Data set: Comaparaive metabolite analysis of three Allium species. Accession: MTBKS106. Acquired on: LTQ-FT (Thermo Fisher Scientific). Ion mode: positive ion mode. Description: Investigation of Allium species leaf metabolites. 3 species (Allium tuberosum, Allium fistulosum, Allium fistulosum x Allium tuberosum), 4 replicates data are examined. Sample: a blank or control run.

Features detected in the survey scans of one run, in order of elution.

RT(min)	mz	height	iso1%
55.07	920.497	1.9e4	-
55.07	1102.671	1.7e4	-
55.07	820.660	1.4e4	-
55.10	1081.226	3.6e4	-
55.10	551.855	1.7e4	-
55.10	541.291	1.3e4	-
55.10	811.475	1.0e4	-
55.12	1080.223	3.3e4	151
55.15	611.300	1.5e4	-
55.15	609.229	1.4e4	-
55.15	1080.525	1.3e4	-
55.15	609.212	1.0e4	-
55.17	1114.520	1.4e4	117
55.20	548.271	1.7e4	-
55.20	1116.560	1.3e4	-
55.24	307.994	3.4e4	-
55.24	309.991	3.0e4	-
55.24	820.405	2.3e4	-
55.24	359.747	1.7e4	-
55.27	312.998	3.6e4	-
55.27	309.988	2.0e4	-
55.27	810.295	1.2e4	-
55.32	540.940	2.1e4	-
55.34	820.655	1.2e4	-
55.34	307.989	1.1e4	-
55.36	380.034	4.4e4	-
55.36	1254.539	9.8e3	-
55.36	810.783	6.7e3	-
55.39	609.313	4.3e4	27
55.39	547.937	3.5e4	-
55.39	313.992	3.2e4	-
55.39	534.938	3.1e4	-
55.39	626.345	2.5e4	-
55.39	553.254	2.4e4	-
55.39	609.233	2.3e4	-
55.39	811.343	2.2e4	-
55.39	571.330	2.0e4	-
55.39	415.449	1.9e4	-
55.39	811.889	1.9e4	-
55.39	810.472	1.9e4	79
55.39	579.271	1.8e4	-
55.39	1186.654	1.6e4	-
55.39	535.272	1.4e4	-
55.39	570.316	1.3e4	-
55.39	829.374	1.3e4	-
55.39	1361.208	1.2e4	-
55.39	1080.179	1.2e4	-
55.39	609.328	9.9e3	-
55.44	235.182	4.3e4	-
55.46	309.993	4.2e4	-
55.46	1102.671	2.0e4	-
55.46	269.948	1.4e4	-
55.48	818.900	7.1e3	-
55.51	268.955	1.0e4	-
55.51	818.986	9.2e3	-
55.51	1140.622	9.1e3	-
55.51	381.036	8.5e3	-
55.51	415.700	6.8e3	-
55.56	810.796	1.2e4	-
55.61	1081.559	1.2e4	-
55.61	312.004	8.2e3	-
55.63	1254.539	1.4e4	-
55.63	1080.856	9.4e3	-
55.63	811.962	6.4e3	-
55.63	1123.757	4.2e3	-
55.65	1123.718	8.4e3	108
55.65	394.355	7.9e3	-
55.68	311.999	2.3e4	-
55.68	548.271	1.8e4	-
55.68	307.989	8.4e3	-
55.68	609.195	7.8e3	-
55.70	236.185	4.1e4	-
55.70	313.992	3.3e4	-
55.70	818.985	1.1e4	-
55.70	1361.210	8.2e3	-
55.70	554.264	7.9e3	-
55.70	818.900	7.0e3	-
55.70	541.617	6.7e3	-
55.70	308.999	5.1e3	-
55.75	1103.673	1.1e4	-
55.77	1101.667	3.3e4	-
55.77	307.989	1.1e4	-
55.77	829.410	5.9e3	-
55.77	829.860	5.4e3	-
55.80	1116.562	1.3e4	-
55.82	810.247	8.0e3	-
55.82	1080.523	5.9e3	-
55.82	812.386	5.1e3	-
55.85	310.997	7.4e3	-
55.87	829.876	1.7e4	-
55.87	553.254	1.6e4	-
55.87	570.820	8.8e3	-
55.87	810.513	7.2e3	-
55.87	570.318	6.3e3	-
55.87	570.310	4.9e3	-
55.89	810.772	4.0e3	-
55.92	1119.731	1.7e4	-
55.94	1495.688	1.0e4	-
55.94	812.913	7.6e3	-
55.97	1220.568	1.1e4	-
55.97	829.913	8.3e3	-
55.97	609.331	6.0e3	-
55.99	236.184	4.6e4	-
55.99	829.374	1.7e4	-
55.99	609.211	9.1e3	-
55.99	1101.771	7.1e3	-
55.99	267.953	6.2e3	-
56.02	540.605	1.8e4	-
56.02	810.498	1.2e4	-
56.02	810.983	9.5e3	-
56.02	810.211	6.5e3	-
56.02	843.406	4.2e3	-
56.06	812.994	5.6e3	-
56.09	309.993	3.8e4	18
56.09	810.269	8.0e3	-
56.11	811.387	3.9e4	-
56.11	548.271	1.6e4	-
56.11	534.938	1.6e4	-
56.11	1186.658	1.5e4	-
56.11	1362.769	1.2e4	-
56.11	553.586	1.0e4	-
56.11	818.400	8.5e3	85
56.11	609.193	8.1e3	-
56.11	376.032	7.7e3	-
56.11	810.515	7.5e3	-
56.11	570.317	7.5e3	93
56.14	626.346	1.2e4	-
56.14	810.821	1.1e4	-
56.14	1116.562	1.0e4	-
56.14	308.999	7.2e3	-
56.16	1254.542	1.4e4	-
56.16	269.948	1.1e4	-
56.16	984.318	1.1e4	-
56.16	1217.603	1.1e4	-
56.16	267.948	7.0e3	-
56.16	609.198	6.6e3	-
56.18	810.281	8.4e3	-
56.21	310.007	7.4e3	-
56.21	811.510	5.1e3	-
56.23	810.795	7.7e3	-
56.23	829.841	6.8e3	-
56.26	554.266	1.1e4	-
56.26	822.402	1.1e4	-
56.28	1125.652	7.4e3	-
56.28	811.889	7.3e3	-
56.31	553.588	1.3e4	-
56.36	1360.709	8.8e3	-
56.36	308.999	6.1e3	-
56.40	380.034	2.8e4	-
56.40	307.989	1.1e4	-
56.40	311.004	1.1e4	-
56.40	553.587	8.5e3	-
56.43	1218.602	1.2e4	-
56.43	553.271	8.2e3	-
56.43	310.996	8.0e3	-
56.50	1140.622	6.8e3	-
56.53	1080.521	7.5e3	-
56.55	609.231	1.4e4	-
56.55	1081.558	1.3e4	-
56.55	304.634	9.0e3	-
56.55	607.254	4.5e3	-
56.57	1101.735	1.3e4	61
56.57	1361.204	7.8e3	-
56.57	223.536	5.3e3	-
56.60	309.993	3.2e4	-
56.60	609.354	4.4e3	-
56.62	821.410	1.3e4	-
56.62	810.319	8.0e3	-
56.65	380.033	3.6e4	-
56.65	313.992	2.5e4	-
56.65	829.374	1.4e4	-
56.65	810.278	8.3e3	-
56.65	609.174	5.3e3	-
56.67	236.184	4.9e4	-
56.67	1217.602	9.2e3	-
56.67	986.314	9.2e3	-
56.67	811.890	9.1e3	-
56.67	310.997	6.2e3	-
56.67	570.318	5.1e3	-
56.70	1186.655	1.5e4	-
56.70	844.461	1.1e4	-
56.70	1080.858	9.3e3	-
56.70	1219.522	8.3e3	-
56.70	812.442	7.1e3	-
56.70	811.477	6.4e3	-
56.79	626.345	9.5e3	-
